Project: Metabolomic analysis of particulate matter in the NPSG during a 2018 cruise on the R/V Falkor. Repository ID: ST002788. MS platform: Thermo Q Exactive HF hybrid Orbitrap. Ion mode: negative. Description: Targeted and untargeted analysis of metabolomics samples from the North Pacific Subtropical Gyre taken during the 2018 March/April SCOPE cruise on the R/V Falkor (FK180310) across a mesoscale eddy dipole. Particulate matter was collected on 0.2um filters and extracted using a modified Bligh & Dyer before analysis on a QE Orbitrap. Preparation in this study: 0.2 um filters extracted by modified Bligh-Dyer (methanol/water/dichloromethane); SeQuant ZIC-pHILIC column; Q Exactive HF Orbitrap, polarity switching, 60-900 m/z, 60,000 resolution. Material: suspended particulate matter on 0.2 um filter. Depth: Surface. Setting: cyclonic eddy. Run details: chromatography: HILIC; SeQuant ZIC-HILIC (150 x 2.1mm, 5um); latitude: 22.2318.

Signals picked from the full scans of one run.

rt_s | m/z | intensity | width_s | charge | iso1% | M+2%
1103 | 200.057 | 9.1e4 | 11 | - | - | -
1105 | 210.078 | 9.8e4 | 20 | - | - | -
1106 | 166.054 | 1.0e5 | 11 | - | - | -
1107 | 174.940 | 1.4e5 | 27 | - | - | -
1107 | 89.023 | 1.3e5 | 62 | - | - | -
1107 | 137.940 | 9.7e4 | 5 | - | - | -
1108 | 61.010 | 1.1e5 | 6 | - | - | -
1108 | 125.899 | 9.4e4 | 8 | - | - | -
1108 | 273.135 | 8.7e4 | 6 | - | - | -
1109 | 61.027 | 2.8e5 | 15 | - | - | -
1109 | 173.977 | 1.5e5 | 25 | - | - | -
1109 | 277.130 | 1.2e5 | 11 | - | - | -
1110 | 60.958 | 1.9e5 | 7 | - | - | -
1110 | 143.071 | 9.6e4 | 16 | - | - | -
1111 | 61.009 | 1.5e5 | 13 | - | - | -
1113 | 219.088 | 7.5e4 | 7 | - | - | -
1114 | 227.339 | 1.7e5 | 6 | - | - | -
1114 | 249.970 | 1.2e5 | 20 | - | - | -
1115 | 65.997 | 5.8e5 | 7 | - | - | -
1115 | 69.008 | 2.0e5 | 10 | - | - | -
1115 | 188.057 | 1.2e5 | 15 | - | - | -
1115 | 76.987 | 1.2e5 | 11 | - | - | -
1115 | 160.062 | 1.0e5 | 6 | - | - | -
1115 | 135.067 | 1.0e5 | 9 | - | - | -
1116 | 138.066 | 3.8e5 | 12 | - | - | -
1116 | 116.933 | 1.1e5 | 6 | - | - | -
1116 | 213.073 | 9.0e4 | 10 | - | - | -
1116 | 231.088 | 8.5e4 | 10 | - | - | -
1116 | 226.073 | 8.2e4 | 6 | - | - | -
1117 | 131.035 | 6.5e5 | 6 | - | - | -
1117 | 60.870 | 5.0e5 | 17 | - | - | -
1117 | 93.008 | 3.1e5 | 6 | - | - | -
1117 | 116.024 | 2.8e5 | 12 | - | - | -
1117 | 144.056 | 2.6e5 | 11 | - | - | -
1117 | 146.072 | 2.6e5 | 4 | - | - | -
1117 | 177.078 | 2.4e5 | 12 | - | - | -
1117 | 61.010 | 2.1e5 | 54 | - | - | -
1117 | 151.051 | 1.9e5 | 9 | - | - | -
1117 | 89.013 | 1.8e5 | 6 | - | - | -
1117 | 203.093 | 1.7e5 | 44 | - | - | -
1117 | 190.073 | 1.5e5 | 25 | - | - | -
1117 | 120.019 | 1.3e5 | 9 | - | - | -
1117 | 119.060 | 1.2e5 | 8 | - | - | -
1117 | 158.046 | 9.6e4 | 5 | - | - | -
1117 | 158.035 | 7.7e4 | 6 | - | - | -
1117 | 213.089 | 7.2e4 | 7 | - | - | -
1118 | 107.024 | 5.8e5 | 5 | - | - | -
1118 | 61.017 | 4.4e5 | 14 | - | - | -
1118 | 124.051 | 3.7e5 | 5 | - | - | -
1118 | 125.035 | 3.2e5 | 13 | - | - | -
1118 | 97.040 | 2.9e5 | 7 | - | - | -
1118 | 111.019 | 2.6e5 | 10 | - | - | -
1118 | 138.030 | 1.7e5 | 16 | - | - | -
1118 | 100.039 | 1.7e5 | 24 | - | - | -
1118 | 123.019 | 1.5e5 | 11 | - | - | -
1118 | 61.009 | 1.5e5 | 31 | - | - | -
1119 | 110.043 | 1.9e5 | 11 | - | - | -
1119 | 127.050 | 1.7e5 | 12 | - | - | -
1119 | 191.057 | 1.5e5 | 10 | - | - | -
1119 | 116.928 | 1.5e5 | 11 | - | - | -
1119 | 280.906 | 7.1e4 | 12 | - | - | -
1120 | 60.967 | 5.3e5 | 16 | - | - | -
1121 | 61.027 | 2.6e5 | 27 | - | - | -
1121 | 227.342 | 2.1e5 | 17 | - | - | -
1121 | 60.978 | 1.4e5 | 44 | - | - | -
1121 | 213.149 | 9.6e4 | 15 | - | - | -
1121 | 61.002 | 3.3e5 | 6 | - | - | -
1121 | 257.922 | 7.7e4 | 10 | - | - | -
1122 | 60.957 | 3.1e5 | 28 | - | - | -
1123 | 105.959 | 1.1e5 | 8 | - | - | -
1124 | 137.940 | 1.2e5 | 7 | - | - | -
1125 | 116.933 | 1.1e5 | 22 | - | - | -
1126 | 160.979 | 1.1e5 | 7 | - | - | -
1127 | 104.024 | 8.5e4 | 6 | - | - | -
1128 | 133.051 | 5.0e5 | 4 | - | - | -
1128 | 162.067 | 3.9e5 | 4 | - | - | -
1128 | 66.009 | 3.8e5 | 8 | - | - | -
1128 | 60.974 | 2.0e5 | 38 | - | - | -
1128 | 178.062 | 1.9e5 | 5 | - | - | -
1128 | 108.056 | 1.7e5 | 39 | - | - | -
1128 | 69.008 | 1.7e5 | 5 | - | - | -
1128 | 61.010 | 1.6e5 | 5 | - | - | -
1128 | 96.056 | 1.2e5 | 17 | - | - | -
1128 | 110.024 | 1.0e5 | 12 | - | - | -
1128 | 219.088 | 8.6e4 | 7 | - | - | -
1129 | 121.029 | 1.7e5 | 8 | - | - | -
1129 | 138.030 | 1.1e5 | 11 | - | - | -
1129 | 184.938 | 9.1e4 | 7 | - | - | -
1130 | 134.071 | 9.6e4 | 10 | - | - | -
1131 | 136.939 | 8.5e4 | 11 | - | - | -
1132 | 249.970 | 1.1e5 | 19 | - | - | -
1132 | 188.057 | 1.1e5 | 7 | - | - | -
1133 | 60.981 | 2.8e5 | 10 | - | - | -
1134 | 256.947 | 1.4e5 | 67 | - | - | -
1135 | 174.940 | 1.5e5 | 17 | - | - | -
1136 | 214.933 | 1.0e5 | 7 | - | - | -
1139 | 60.870 | 5.4e5 | 11 | - | - | -
1140 | 129.091 | 1.4e5 | 55 | - | - | -
1140 | 277.130 | 1.0e5 | 15 | - | - | -
1141 | 166.957 | 1.0e5 | 12 | - | - | -
1141 | 213.149 | 8.8e4 | 20 | - | - | -
1141 | 569.451 | 7.6e4 | 7 | - | - | -
1141 | 116.958 | 7.5e4 | 6 | - | - | -
1142 | 173.977 | 1.2e5 | 18 | - | - | -
1142 | 225.089 | 1.2e5 | 19 | - | - | -
1142 | 60.974 | 1.9e5 | 17 | - | - | -
1142 | 164.939 | 6.9e4 | 15 | - | - | -
1143 | 67.029 | 2.0e5 | 17 | - | - | -
1143 | 116.927 | 1.5e5 | 17 | - | - | -
1143 | 215.093 | 1.4e5 | 9 | - | - | -
1143 | 105.959 | 9.8e4 | 30 | - | - | -
1143 | 143.070 | 9.3e4 | 6 | - | - | -
1144 | 110.024 | 1.3e5 | 18 | - | - | -
1144 | 107.037 | 1.2e5 | 4 | - | - | -
1144 | 213.073 | 1.1e5 | 23 | - | - | -
1145 | 107.024 | 5.8e5 | 12 | - | - | -
1145 | 108.019 | 5.6e5 | 11 | - | - | -
1145 | 99.019 | 2.7e5 | 12 | - | - | -
1145 | 94.029 | 2.1e5 | 6 | - | - | -
1145 | 84.019 | 1.9e5 | 7 | - | - | -
1145 | 110.043 | 1.8e5 | 22 | - | - | -
1145 | 96.056 | 1.8e5 | 22 | - | - | -
1145 | 117.019 | 1.5e5 | 18 | - | - | -
1145 | 87.019 | 1.2e5 | 12 | - | - | -
1145 | 164.082 | 1.2e5 | 13 | - | - | -
1145 | 108.039 | 1.2e5 | 16 | - | - | -
1145 | 246.930 | 1.2e5 | 12 | - | - | -
1145 | 85.028 | 1.1e5 | 30 | - | - | -
1145 | 112.039 | 1.0e5 | 10 | - | - | -
1145 | 94.992 | 8.9e4 | 15 | - | - | -
1146 | 60.870 | 4.2e5 | 6 | - | - | -
1146 | 60.978 | 1.3e5 | 17 | - | - | -
1146 | 272.925 | 1.2e5 | 13 | - | - | -
1147 | 87.008 | 2.8e5 | 70 | - | - | -
1147 | 101.023 | 1.3e5 | 43 | - | - | -
1148 | 193.073 | 1.3e5 | 16 | - | - | -
1148 | 96.976 | 8.5e4 | 7 | - | - | -
1149 | 101.034 | 1.6e5 | 112 | - | - | -
1149 | 157.015 | 1.1e5 | 29 | - | - | -
1150 | 61.017 | 3.6e5 | 15 | - | - | -
1150 | 61.003 | 1.9e5 | 8 | - | - | -
1150 | 135.970 | 1.1e5 | 22 | - | - | -
1150 | 151.051 | 9.9e4 | 11 | - | - | -
1150 | 204.089 | 9.3e4 | 7 | - | - | -
1151 | 100.003 | 9.9e4 | 8 | - | - | -
1152 | 89.013 | 1.8e5 | 36 | - | - | -
1152 | 94.913 | 1.7e5 | 26 | - | - | -
1152 | 174.940 | 1.2e5 | 8 | - | - | -
1152 | 149.035 | 1.1e5 | 11 | - | - | -
1152 | 219.089 | 1.0e5 | 12 | - | - | -
1152 | 158.008 | 9.7e4 | 8 | - | - | -
1153 | 184.938 | 8.7e4 | 13 | - | - | -
1153 | 146.071 | 2.2e5 | 22 | - | - | -
1154 | 157.123 | 2.4e5 | 47 | - | - | -
1154 | 95.979 | 9.4e4 | 5 | - | - | -
1154 | 116.959 | 6.9e4 | 6 | - | - | -
1155 | 60.870 | 4.8e5 | 9 | - | - | -
1157 | 94.963 | 1.4e5 | 55 | - | - | -
1157 | 97.065 | 8.3e4 | 5 | - | - | -
1159 | 133.059 | 1.0e5 | 42 | - | - | -
1160 | 176.046 | 1.2e5 | 7 | - | - | -
1160 | 174.078 | 9.2e4 | 7 | - | - | -
1161 | 61.017 | 2.4e5 | 8 | - | - | -
1162 | 146.035 | 3.4e5 | 5 | - | - | -
1162 | 76.987 | 2.5e5 | 7 | - | - | -
1162 | 191.057 | 1.8e5 | 18 | - | - | -
1162 | 108.056 | 1.8e5 | 8 | - | - | -
1162 | 120.019 | 1.7e5 | 10 | - | - | -
1162 | 84.019 | 1.6e5 | 10 | - | - | -
1162 | 98.035 | 1.5e5 | 13 | - | - | -
1162 | 128.034 | 1.4e5 | 22 | - | - | -
1162 | 135.030 | 1.2e5 | 16 | - | - | -
1162 | 228.089 | 1.2e5 | 12 | - | - | -
1162 | 147.030 | 9.9e4 | 10 | - | - | -
1163 | 227.342 | 1.7e5 | 15 | - | - | -
1163 | 174.974 | 1.6e5 | 46 | - | - | -
1163 | 158.008 | 8.2e4 | 5 | - | - | -
1164 | 150.066 | 6.5e5 | 6 | - | - | -
1164 | 124.051 | 6.1e5 | 13 | - | - | -
1164 | 172.976 | 5.1e5 | 30 | - | - | -
1164 | 111.019 | 4.9e5 | 6 | - | - | -
1164 | 60.870 | 4.7e5 | 6 | - | - | -
1164 | 75.008 | 3.8e5 | 5 | - | - | -
1164 | 186.078 | 3.6e5 | 6 | - | - | -
1164 | 166.061 | 3.3e5 | 6 | - | - | -
1164 | 114.019 | 2.9e5 | 51 | - | - | -
1164 | 100.039 | 2.8e5 | 5 | - | - | -
1164 | 152.046 | 2.7e5 | 17 | - | - | -
1164 | 138.030 | 2.7e5 | 8 | - | - | -
1164 | 67.029 | 2.7e5 | 5 | - | - | -
1164 | 164.046 | 2.6e5 | 9 | - | - | -
1164 | 61.027 | 2.6e5 | 25 | - | - | -
1164 | 96.911 | 2.3e5 | 18 | - | - | -
1164 | 188.057 | 1.7e5 | 12 | - | - | -
1164 | 188.954 | 1.3e5 | 17 | - | - | -
1164 | 164.082 | 1.2e5 | 9 | - | - | -
1164 | 127.039 | 1.0e5 | 26 | - | - | -
1164 | 210.078 | 9.5e4 | 8 | - | - | -
1164 | 135.067 | 7.3e4 | 6 | - | - | -
1164 | 198.956 | 1.7e5 | 22 | - | - | -
1164 | 214.933 | 1.4e5 | 26 | - | - | -
1165 | 264.928 | 8.4e4 | 8 | - | - | -
1166 | 213.149 | 1.1e5 | 14 | - | - | -
1167 | 238.949 | 4.6e5 | 14 | 1 | 19 | 23
1167 | 173.977 | 1.5e5 | 17 | - | - | -
1167 | 330.900 | 1.3e5 | 5 | - | - | -
1167 | 203.057 | 1.0e5 | 10 | - | - | -
1168 | 114.985 | 3.7e5 | 24 | - | - | -
1168 | 60.869 | 3.5e5 | 7 | - | - | -
1168 | 398.870 | 1.5e5 | 5 | - | - | -
1168 | 107.037 | 1.0e5 | 7 | - | - | -
1169 | 159.067 | 4.5e5 | 15 | - | - | -
1169 | 173.046 | 2.3e5 | 6 | - | - | -
1169 | 140.046 | 2.2e5 | 5 | - | - | -
1169 | 280.906 | 1.7e5 | 22 | - | - | -
1170 | 304.921 | 3.3e5 | 18 | - | - | -
1171 | 60.870 | 5.7e5 | 8 | - | - | -
1171 | 61.027 | 2.8e5 | 17 | - | - | -
1171 | 260.420 | 1.2e5 | 8 | - | - | -
1172 | 370.893 | 1.2e5 | 11 | - | - | -
1172 | 277.130 | 9.8e4 | 5 | - | - | -
1173 | 239.923 | 2.8e5 | 10 | - | - | -
1173 | 185.975 | 7.7e4 | 5 | - | - | -
1174 | 150.962 | 4.4e5 | 8 | - | - | -
1174 | 227.339 | 2.5e5 | 13 | - | - | -
1174 | 84.008 | 1.5e5 | 45 | - | - | -
1175 | 208.953 | 2.6e5 | 54 | - | - | -
1175 | 230.924 | 2.1e5 | 21 | - | - | -
1176 | 118.040 | 6.6e5 | 7 | - | - | -
1176 | 90.009 | 4.4e5 | 8 | - | - | -
1176 | 135.944 | 3.6e5 | 42 | - | - | -
1176 | 160.051 | 3.3e5 | 6 | - | - | -
1176 | 202.073 | 3.3e5 | 5 | - | - | -
1176 | 61.009 | 1.6e5 | 9 | - | - | -
1176 | 156.056 | 1.5e5 | 18 | - | - | -
1176 | 67.029 | 1.4e5 | 5 | - | - | -
1176 | 280.898 | 1.3e5 | 13 | - | - | -
1176 | 182.962 | 1.0e5 | 9 | - | - | -
1177 | 130.040 | 6.7e5 | 6 | - | - | -
1177 | 65.997 | 6.4e5 | 5 | - | - | -
1177 | 175.062 | 6.0e5 | 5 | - | - | -
1177 | 171.067 | 5.8e5 | 7 | - | - | -
1177 | 133.051 | 5.2e5 | 9 | - | - | -
1177 | 95.024 | 5.2e5 | 9 | - | - | -
1177 | 157.051 | 5.1e5 | 8 | - | - | -
1177 | 162.067 | 4.9e5 | 6 | - | - | -
1177 | 108.019 | 4.8e5 | 5 | - | - | -
1177 | 110.035 | 4.4e5 | 7 | - | - | -
1177 | 121.040 | 4.1e5 | 6 | - | - | -
1177 | 187.062 | 4.0e5 | 5 | - | - | -
1177 | 161.046 | 3.9e5 | 4 | - | - | -
1177 | 93.008 | 3.7e5 | 8 | - | - | -
1177 | 138.066 | 3.6e5 | 18 | - | - | -
1177 | 189.078 | 3.6e5 | 8 | - | - | -
1177 | 147.067 | 3.5e5 | 14 | - | - | -
1177 | 119.024 | 3.4e5 | 14 | - | - | -
1177 | 99.019 | 3.4e5 | 5 | - | - | -
1177 | 137.035 | 3.2e5 | 6 | - | - | -
1177 | 325.891 | 3.1e5 | 17 | - | - | -
1177 | 146.035 | 3.0e5 | 13 | - | - | -
1177 | 144.056 | 2.8e5 | 7 | - | - | -
1177 | 300.894 | 2.7e5 | 15 | - | - | -
1177 | 133.040 | 2.6e5 | 8 | - | - | -
1177 | 166.061 | 2.5e5 | 25 | - | - | -
1177 | 96.008 | 2.5e5 | 19 | - | - | -
1177 | 177.077 | 2.5e5 | 33 | - | - | -
1177 | 173.082 | 2.4e5 | 13 | - | - | -
1177 | 127.050 | 2.4e5 | 6 | - | - | -
1177 | 190.073 | 2.4e5 | 7 | - | - | -
1177 | 134.071 | 2.3e5 | 20 | - | - | -
1177 | 178.061 | 2.2e5 | 14 | - | - | -
1177 | 172.062 | 2.2e5 | 7 | - | - | -
1177 | 135.055 | 2.2e5 | 10 | - | - | -
1177 | 201.077 | 2.0e5 | 22 | - | - | -
1177 | 96.056 | 2.0e5 | 7 | - | - | -
1177 | 94.913 | 2.0e5 | 19 | - | - | -
1177 | 165.077 | 1.9e5 | 8 | - | - | -
1177 | 293.905 | 1.9e5 | 6 | - | - | -
1177 | 188.057 | 1.9e5 | 6 | - | - | -
1177 | 120.019 | 1.9e5 | 7 | - | - | -
1177 | 94.029 | 1.8e5 | 5 | - | - | -
1177 | 179.057 | 1.8e5 | 13 | - | - | -
1177 | 333.880 | 1.7e5 | 10 | - | - | -
1177 | 138.030 | 1.6e5 | 5 | - | - | -
1177 | 61.009 | 1.5e5 | 12 | - | - | -
1177 | 174.067 | 1.3e5 | 6 | - | - | -
1177 | 110.024 | 1.3e5 | 13 | - | - | -
1177 | 117.019 | 1.2e5 | 11 | - | - | -
1177 | 72.008 | 1.2e5 | 9 | - | - | -
1178 | 345.888 | 4.1e5 | 17 | 2 | 39 | -
1178 | 104.024 | 1.7e5 | 13 | - | - | -
1178 | 406.859 | 1.6e5 | 12 | - | - | -
1178 | 151.050 | 1.5e5 | 5 | - | - | -
1180 | 365.884 | 2.9e5 | 29 | - | - | -
1181 | 247.912 | 2.5e5 | 13 | - | - | -
1181 | 137.940 | 2.0e5 | 22 | - | - | -
1182 | 259.920 | 4.0e5 | 18 | - | - | -
1182 | 206.937 | 4.0e5 | 30 | - | - | -
1182 | 398.870 | 4.0e5 | 14 | - | - | -
1182 | 292.906 | 3.7e5 | 22 | - | - | -
1182 | 196.935 | 3.0e5 | 43 | - | - | -
1182 | 431.855 | 2.1e5 | 28 | - | - | -
1182 | 89.023 | 1.3e5 | 18 | - | - | -
1182 | 419.868 | 5.1e5 | 34 | - | - | -
1182 | 60.957 | 2.9e5 | 17 | - | - | -
1182 | 74.961 | 2.6e5 | 26 | - | - | -
1182 | 380.889 | 1.5e5 | 8 | - | - | -
1182 | 182.923 | 1.0e5 | 10 | - | - | -
1183 | 251.421 | 4.5e5 | 28 | - | - | -
1183 | 61.017 | 2.6e5 | 4 | - | - | -
1183 | 185.971 | 1.1e5 | 5 | - | - | -
1185 | 131.035 | 6.2e5 | 12 | - | - | -
1185 | 121.040 | 6.0e5 | 5 | - | - | -
1185 | 175.062 | 5.4e5 | 4 | - | - | -
1185 | 284.408 | 4.3e5 | 19 | - | - | -
1185 | 69.008 | 3.8e5 | 17 | - | - | -
1185 | 288.920 | 3.3e5 | 27 | - | - | -
1185 | 146.035 | 3.2e5 | 5 | - | - | -
1185 | 61.027 | 2.9e5 | 13 | - | - | -
1185 | 116.024 | 2.8e5 | 4 | - | - | -
1185 | 144.056 | 2.6e5 | 8 | - | - | -
1185 | 288.887 | 2.3e5 | 37 | - | - | -
1185 | 123.019 | 2.2e5 | 28 | - | - | -
1185 | 146.071 | 2.1e5 | 6 | - | - | -
1185 | 186.078 | 2.1e5 | 5 | - | - | -
1185 | 158.975 | 1.9e5 | 26 | - | - | -
1186 | 314.918 | 2.7e5 | 63 | - | - | -
1187 | 484.836 | 4.8e5 | 21 | - | - | -
1187 | 111.019 | 2.9e5 | 17 | - | - | -
1187 | 137.035 | 2.7e5 | 8 | - | - | -
1187 | 160.051 | 2.7e5 | 8 | - | - | -
1187 | 399.870 | 1.9e5 | 7 | - | - | -
1187 | 250.940 | 1.5e5 | 8 | - | - | -
1187 | 366.385 | 1.1e5 | 12 | - | - | -
1188 | 500.816 | 4.1e5 | 18 | - | - | -
1188 | 251.919 | 3.8e5 | 11 | - | - | -
1188 | 286.891 | 3.4e5 | 73 | - | - | -
1189 | 313.903 | 5.2e5 | 38 | - | - | -
1189 | 352.863 | 2.7e5 | 31 | - | - | -
1189 | 353.876 | 2.2e5 | 10 | - | - | -
1189 | 610.798 | 2.0e5 | 22 | - | - | -
1189 | 591.804 | 1.8e5 | 16 | - | - | -
1190 | 243.919 | 1.6e5 | 14 | - | - | -
1191 | 452.353 | 1.8e5 | 22 | - | - | -
1191 | 246.898 | 3.4e5 | 17 | - | - | -
1191 | 248.934 | 1.5e5 | 5 | - | - | -
1192 | 82.974 | 1.8e5 | 16 | - | - | -
1192 | 333.880 | 1.7e5 | 7 | - | - | -
1192 | 739.261 | 1.7e5 | 5 | - | - | -
1193 | 284.906 | 3.7e5 | 20 | - | - | -
1193 | 270.917 | 2.6e5 | 25 | - | - | -
1193 | 525.832 | 2.5e5 | 52 | - | - | -
1193 | 462.868 | 2.0e5 | 12 | - | - | -
1193 | 238.913 | 2.0e5 | 30 | - | - | -
1193 | 381.880 | 1.6e5 | 12 | - | - | -
1194 | 180.926 | 3.5e5 | 41 | - | - | -
1194 | 630.795 | 3.2e5 | 33 | - | - | -
1194 | 459.842 | 1.7e5 | 8 | - | - | -
1194 | 644.786 | 1.6e5 | 9 | - | - | -
1195 | 689.442 | 2.4e5 | 14 | - | - | -
1195 | 60.974 | 2.0e5 | 29 | - | - | -
1195 | 225.968 | 1.4e5 | 6 | - | - | -
1196 | 590.805 | 5.6e5 | 11 | - | - | -
1196 | 239.930 | 4.1e5 | 21 | - | - | -
1196 | 557.816 | 3.0e5 | 33 | - | - | -
1196 | 270.943 | 1.6e5 | 7 | - | - | -
1196 | 182.923 | 1.3e5 | 7 | - | - | -
1197 | 434.844 | 5.4e5 | 51 | - | - | -
1197 | 451.852 | 4.1e5 | 22 | - | - | -
1197 | 504.835 | 3.6e5 | 22 | - | - | -
1197 | 60.974 | 1.8e5 | 6 | - | - | -
1197 | 81.014 | 1.8e5 | 16 | - | - | -
1198 | 675.777 | 3.2e5 | 11 | 3 | 68 | -
1198 | 287.924 | 3.2e5 | 34 | - | - | -
1198 | 379.875 | 2.6e5 | 41 | - | - | -
1198 | 183.983 | 2.2e5 | 12 | - | - | -
1198 | 61.010 | 1.9e5 | 31 | - | - | -
1198 | 728.262 | 1.9e5 | 7 | - | - | -
1198 | 377.881 | 1.9e5 | 5 | - | - | -
1198 | 459.860 | 1.6e5 | 22 | - | - | -
1199 | 190.073 | 2.6e5 | 11 | - | - | -
1199 | 146.071 | 2.6e5 | 18 | - | - | -
1199 | 116.024 | 1.8e5 | 10 | - | - | -
1199 | 144.056 | 1.7e5 | 12 | - | - | -
1200 | 463.849 | 6.5e5 | 21 | - | - | -
1200 | 569.315 | 6.0e5 | 19 | - | - | -
1200 | 237.932 | 1.8e5 | 14 | - | - | -
1200 | 402.372 | 1.6e5 | 7 | - | - | -
1200 | 101.034 | 1.6e5 | 13 | - | - | -
1201 | 60.869 | 6.2e5 | 6 | - | - | -
1201 | 119.024 | 1.8e5 | 14 | - | - | -
1202 | 515.852 | 1.8e5 | 9 | - | - | -
1202 | 283.264 | 1.8e5 | 13 | - | - | -
1202 | 337.906 | 1.8e5 | 23 | - | - | -
1202 | 115.039 | 1.6e5 | 8 | - | - | -
1203 | 485.855 | 2.0e5 | 15 | - | - | -
1203 | 460.857 | 1.3e5 | 6 | - | - | -
1203 | 504.325 | 1.2e5 | 7 | - | - | -
1204 | 376.882 | 6.8e5 | 25 | 2 | 26 | -
1204 | 392.855 | 2.1e5 | 11 | - | - | -
